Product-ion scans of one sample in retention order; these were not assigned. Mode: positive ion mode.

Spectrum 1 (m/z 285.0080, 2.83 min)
m/z,Relative intensity
92.0209,85
105.0429,8
108.0175,100
119.0600,10
129.9922,10
131.0612,7
145.0779,8
147.0941,12
155.9894,80
175.0916,10

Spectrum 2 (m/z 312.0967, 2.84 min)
m/z,Relative intensity
120.0554,43
145.0787,39
150.0693,100
159.0947,41
187.0920,45
205.1045,45
231.0860,41
233.1008,55
277.0940,46
295.1050,59

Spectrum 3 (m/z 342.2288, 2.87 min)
m/z,Relative intensity
70.0331,21
86.0670,100
105.0429,15
135.0558,13
137.0364,21
179.0505,15
183.1293,14
185.1454,72
229.1386,75
231.1533,14

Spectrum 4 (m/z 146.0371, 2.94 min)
m/z,Relative intensity
91.0259,100
92.0291,12
103.0298,8
105.0421,11
115.0267,10
117.0317,65
118.0392,85
128.0365,11
129.0438,9
144.0602,7

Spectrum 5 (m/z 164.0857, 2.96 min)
m/z,Relative intensity
77.0081,8
79.0239,15
95.0210,4
103.0273,24
105.0176,7
105.0427,100
106.0464,6

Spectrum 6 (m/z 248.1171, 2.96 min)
m/z,Relative intensity
88.9763,10
105.0429,6
109.0746,14
127.0873,6
134.0480,5
146.0491,5
159.0623,100
160.0646,8
161.0774,10
202.1163,5

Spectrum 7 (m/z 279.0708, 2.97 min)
m/z,Relative intensity
105.0423,82
119.0600,77
131.0612,71
143.0620,69
147.0578,93
147.0935,85
189.1093,73
231.0497,77
231.1324,100
259.1311,92

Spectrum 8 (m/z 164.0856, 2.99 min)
m/z,Relative intensity
77.0079,9
79.0236,14
95.0202,4
103.0266,24
104.0311,2
105.0182,6
105.0427,100
106.0461,7

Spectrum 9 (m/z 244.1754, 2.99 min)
m/z,Relative intensity
70.0340,7
72.0489,6
84.0513,100
85.0539,6
102.0638,60
105.0428,9
130.0619,33
144.0586,10
159.0625,11
214.1163,14

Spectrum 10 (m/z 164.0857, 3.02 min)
m/z,Relative intensity
77.0079,8
79.0243,14
95.0200,4
103.0270,31
105.0194,7
105.0427,100
106.0455,7
120.0564,4
121.0397,11
144.0563,5

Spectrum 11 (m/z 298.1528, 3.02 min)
m/z,Relative intensity
119.0599,18
147.0941,16
161.1111,23
171.0965,10
175.0918,10
189.1084,30
199.0937,9
217.1052,44
235.1172,100
236.1208,12

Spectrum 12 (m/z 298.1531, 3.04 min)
m/z,Relative intensity
105.0427,10
119.0600,18
147.0940,17
153.0327,9
161.1111,22
175.0915,11
189.1083,30
217.1055,46
235.1171,100
236.1206,11

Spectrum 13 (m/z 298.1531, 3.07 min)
m/z,Relative intensity
105.0427,11
119.0602,19
147.0944,18
161.1112,21
171.0961,12
189.1086,33
199.0937,10
217.1056,47
235.1172,100
236.1205,10

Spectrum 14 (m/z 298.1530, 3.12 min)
m/z,Relative intensity
119.0600,17
147.0940,17
153.0327,9
161.1111,22
171.0962,10
175.0918,10
189.1084,32
217.1056,47
235.1171,100
236.1207,11

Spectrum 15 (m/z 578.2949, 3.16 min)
m/z,Relative intensity
189.1089,5
217.1057,11
235.1176,99
236.1210,18
245.1019,8
263.1145,17
281.1257,100
282.1293,19
298.1530,17
303.1088,53

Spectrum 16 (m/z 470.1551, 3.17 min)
m/z,Relative intensity
135.0025,33
145.0383,54
147.0034,26
150.9994,50
162.0701,28
175.0380,31
177.0169,100
203.0350,60
220.0620,68
248.0588,61

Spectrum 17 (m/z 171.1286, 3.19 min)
m/z,Relative intensity
72.0131,100
83.0562,25
89.0416,20
115.0294,8
128.0387,7
129.0445,7
141.0461,5
152.0420,4
155.0410,3
171.1285,22

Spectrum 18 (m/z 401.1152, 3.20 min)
m/z,Relative intensity
196.9816,31
211.9940,100
213.9915,30
283.0716,67
285.0686,23
308.0682,87
310.0668,25
314.1645,79
325.0959,55
327.0932,20

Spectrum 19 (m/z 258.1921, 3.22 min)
m/z,Relative intensity
88.0100,20
95.0574,15
98.0684,100
105.0430,10
116.0810,55
144.0788,44
145.0795,8
159.0943,7
210.0364,7
215.0885,9

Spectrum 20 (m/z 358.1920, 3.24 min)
m/z,Relative intensity
198.0729,4
240.0873,6
242.1027,12
254.1968,4
256.2129,4
296.1529,5
314.1648,11
338.1653,10
356.1770,37
358.1926,100

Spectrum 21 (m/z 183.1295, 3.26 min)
m/z,Relative intensity
72.0491,100
91.0257,8
103.0265,8
105.0425,13
121.0393,15
128.0380,7
129.0471,6
137.0723,7
147.0776,6
163.1064,9

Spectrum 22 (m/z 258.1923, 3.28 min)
m/z,Relative intensity
88.0101,100
91.0256,4
98.0694,12
105.0425,20
116.0816,10
133.0767,5
144.0779,10
145.0774,5
171.0436,5
212.1842,7

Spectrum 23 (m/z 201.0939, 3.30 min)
m/z,Relative intensity
67.0216,12
71.0176,6
81.0404,9
91.0253,37
93.0414,27
95.0572,100
109.0745,22
119.0597,13
137.0723,11
184.0923,6

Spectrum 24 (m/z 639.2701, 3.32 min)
m/z,Relative intensity
239.0439,27
251.1130,38
257.0562,51
275.0673,80
276.0706,11
297.1212,15
319.1038,26
341.0871,10
439.1589,100
440.1601,20

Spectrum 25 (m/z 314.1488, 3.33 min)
m/z,Relative intensity
135.0567,18
149.1102,22
159.0954,16
161.1115,11
177.1071,65
205.1047,56
223.1164,32
233.1015,77
251.1131,100
252.1168,11

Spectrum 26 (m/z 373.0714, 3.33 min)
m/z,Relative intensity
196.9815,59
211.9936,100
212.9778,48
213.9901,32
250.0124,26
278.0088,75
280.0065,22
324.0163,44
341.0439,92
343.0405,28

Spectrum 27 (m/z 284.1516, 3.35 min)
m/z,Relative intensity
168.0597,23
169.0677,60
170.0736,10
182.0771,16
196.0938,5
238.1437,54
239.1464,8
266.1404,100
267.1431,17
284.1520,38

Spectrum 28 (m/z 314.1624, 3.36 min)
m/z,Relative intensity
105.0427,5
147.0574,6
183.0484,5
198.0729,42
199.0774,7
212.0898,4
268.1556,7
296.1525,28
297.1557,4
314.1638,100

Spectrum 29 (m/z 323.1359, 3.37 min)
m/z,Relative intensity
93.0405,18
105.0429,100
147.0577,21
154.0995,18
165.0937,20
218.0640,20
288.1841,35
306.1947,68
307.1958,19
323.1366,27

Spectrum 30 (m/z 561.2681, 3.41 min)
m/z,Relative intensity
161.0750,4
171.0962,7
189.1084,23
190.1120,3
217.1057,8
235.1175,7
263.1139,100
264.1172,19
281.1258,75
282.1290,15

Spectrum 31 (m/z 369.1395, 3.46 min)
m/z,Relative intensity
96.0162,33
114.0290,23
139.9931,66
142.0258,50
159.0619,22
167.9906,100
183.0646,21
186.0029,47
197.0200,25
266.1073,30

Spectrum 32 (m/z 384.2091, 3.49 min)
m/z,Relative intensity
103.0264,5
105.0424,89
106.0459,9
135.0570,6
144.0580,5
280.1443,3
284.1530,13
296.1523,9
382.1939,12
384.2096,100

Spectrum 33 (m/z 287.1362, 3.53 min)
m/z,Relative intensity
105.0429,8
196.9817,17
198.9787,3
210.9626,2
212.9778,34
213.9818,4
214.9750,7
256.0227,100
257.0258,14
258.0204,18

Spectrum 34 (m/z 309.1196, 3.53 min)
m/z,Relative intensity
105.0419,3
122.0344,9
123.0421,5
136.0522,10
179.1109,16
192.1197,6
262.2019,21
263.2076,3
290.1989,100
291.2029,24

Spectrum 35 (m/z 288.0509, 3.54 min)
m/z,Relative intensity
103.0270,4
105.0428,44
186.0723,5
196.9819,20
198.9792,6
212.9777,40
214.9755,11
256.0226,100
257.0261,10
258.0200,27

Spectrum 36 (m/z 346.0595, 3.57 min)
m/z,Relative intensity
151.0533,11
196.9816,100
197.9853,11
198.9785,26
212.9769,20
262.1090,34
270.0015,7
314.0309,33
316.0291,10
344.2479,16

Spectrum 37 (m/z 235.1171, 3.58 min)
m/z,Relative intensity
91.0262,36
105.0425,100
117.0437,36
119.0593,61
131.0614,54
133.0773,67
145.0786,71
147.0932,33
177.0819,71
178.0889,47

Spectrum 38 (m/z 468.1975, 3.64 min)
m/z,Relative intensity
105.0425,19
124.0147,27
135.0556,20
137.0360,16
144.0584,25
284.1523,100
285.1544,18
465.2400,20
465.2760,17
466.2597,14

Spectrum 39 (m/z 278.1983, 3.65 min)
m/z,Relative intensity
103.0272,3
105.0430,17
120.0321,2
135.0566,100
136.0602,8
147.0578,2
164.0854,11

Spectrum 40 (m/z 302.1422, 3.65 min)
m/z,Relative intensity
105.0425,2
178.1019,1
232.0957,1
244.0970,1
258.1139,4
259.1215,16
260.1256,3
287.1187,20
288.1218,4
302.1427,100

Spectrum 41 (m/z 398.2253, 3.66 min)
m/z,Relative intensity
168.0603,2
238.1463,1
266.1408,7
267.1437,2
282.1375,2
284.1523,24
285.1550,5
380.2143,8
381.2192,3
398.2259,100

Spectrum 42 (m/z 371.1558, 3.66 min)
m/z,Relative intensity
105.0428,15
107.0589,8
142.0084,16
159.0625,30
254.0637,15
266.0678,13
312.0769,8
368.2134,49
369.1438,13
369.2164,100

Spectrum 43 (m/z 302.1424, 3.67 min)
m/z,Relative intensity
105.0424,1
232.0963,1
258.1149,2
259.1216,27
260.1252,5
274.1095,1
287.1183,28
288.1218,5
289.1255,1
302.1425,100

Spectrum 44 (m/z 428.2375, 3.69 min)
m/z,Relative intensity
103.0270,10
105.0424,5
107.0227,8
131.0251,9
135.0564,6
284.1521,51
314.1634,19
410.2337,6
414.2010,9
428.2374,100

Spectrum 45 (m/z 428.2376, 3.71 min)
m/z,Relative intensity
284.1521,6
296.1541,5
312.1489,2
314.1648,18
315.1679,3
380.1427,2
398.1541,4
410.2272,7
411.2299,2
428.2373,100

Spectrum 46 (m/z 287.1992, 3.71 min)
m/z,Relative intensity
105.0428,24
121.0041,4
144.0579,100
145.0618,9
152.9963,10
156.1160,8
164.9971,5
169.0803,4
211.0923,4
258.0381,4

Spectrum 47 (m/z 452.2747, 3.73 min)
m/z,Relative intensity
79.0239,1
105.0429,18
106.0464,2
250.1459,1
330.1965,2
331.2001,1
348.2090,1
449.2442,1
450.2592,1
452.2745,100

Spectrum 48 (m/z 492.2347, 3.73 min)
m/z,Relative intensity
133.0407,29
137.0359,63
144.0579,97
179.0507,35
314.1644,71
315.1679,18
330.1968,20
348.2081,100
349.2114,20
492.2351,79

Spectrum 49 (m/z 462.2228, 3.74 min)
m/z,Relative intensity
103.0268,5
107.0223,3
131.0251,4
155.0955,3
199.0895,4
296.1525,3
314.1646,23
315.1679,6
444.2115,4
462.2231,100

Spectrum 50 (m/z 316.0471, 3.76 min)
m/z,Relative intensity
196.9817,100
197.9859,9
198.9790,32
212.9772,17
214.9762,6
238.0111,31
240.0088,9
284.0194,100
285.0235,10
286.0171,27

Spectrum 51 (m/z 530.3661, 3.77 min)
m/z,Relative intensity
236.1338,100
237.1374,13
265.1292,4
492.3277,7
494.3435,10
495.3467,4
510.3397,70
511.3441,19
512.3525,11
528.3501,18

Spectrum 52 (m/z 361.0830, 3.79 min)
m/z,Relative intensity
227.0548,6
255.0509,16
259.0459,12
273.0628,29
274.0658,5
283.0477,20
301.0590,100
302.0623,16
304.0461,4
319.0700,4

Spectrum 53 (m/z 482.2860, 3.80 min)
m/z,Relative intensity
105.0430,14
135.0563,100
136.0589,9
144.0584,10
147.0942,5
438.3296,6
479.2891,19
480.2737,10
480.2998,10
482.2855,83

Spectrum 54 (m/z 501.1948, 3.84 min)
m/z,Relative intensity
112.0857,28
114.0764,44
138.0679,32
154.1117,47
180.0934,88
398.1614,52
440.1761,62
457.2034,100
458.2061,29
501.1937,33

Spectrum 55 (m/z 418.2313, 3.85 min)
m/z,Relative intensity
105.0424,12
135.0566,100
136.0603,11
144.0600,2
416.2163,2
418.2314,41

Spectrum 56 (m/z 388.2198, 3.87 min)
m/z,Relative intensity
103.0262,2
105.0428,47
106.0469,4
137.0363,1
144.0579,3
266.1399,2
284.1526,7
285.1559,1
386.2051,2
388.2192,100

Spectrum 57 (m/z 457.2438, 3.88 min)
m/z,Relative intensity
105.0431,48
107.0586,15
135.0566,36
144.0579,100
145.0607,16
173.0755,42
314.1646,76
315.1660,17
455.2897,38
457.2463,40

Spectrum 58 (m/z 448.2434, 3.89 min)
m/z,Relative intensity
105.0428,16
135.0567,100
136.0602,10
164.0856,5
245.1236,5
266.0448,7
276.1844,6
415.0996,6
446.2251,6
448.2432,46

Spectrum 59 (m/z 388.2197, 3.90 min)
m/z,Relative intensity
79.0237,2
103.0270,3
105.0428,83
106.0465,6
145.0783,2
266.1404,5
284.1524,4
292.1227,2
356.1451,3
388.2202,100

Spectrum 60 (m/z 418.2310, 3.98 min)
m/z,Relative intensity
105.0427,47
155.0631,13
159.0592,19
171.0599,12
203.0882,11
213.1095,18
281.1767,13
359.1749,13
399.2086,10
418.2298,100

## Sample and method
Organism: Cortinarius cacaocolor
Mass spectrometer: impact HD
Material: mushroom fruiting body tissue
Setting: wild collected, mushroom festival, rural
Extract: methanol
Title: Mount Pisgah Mushrooms 2019 Samples
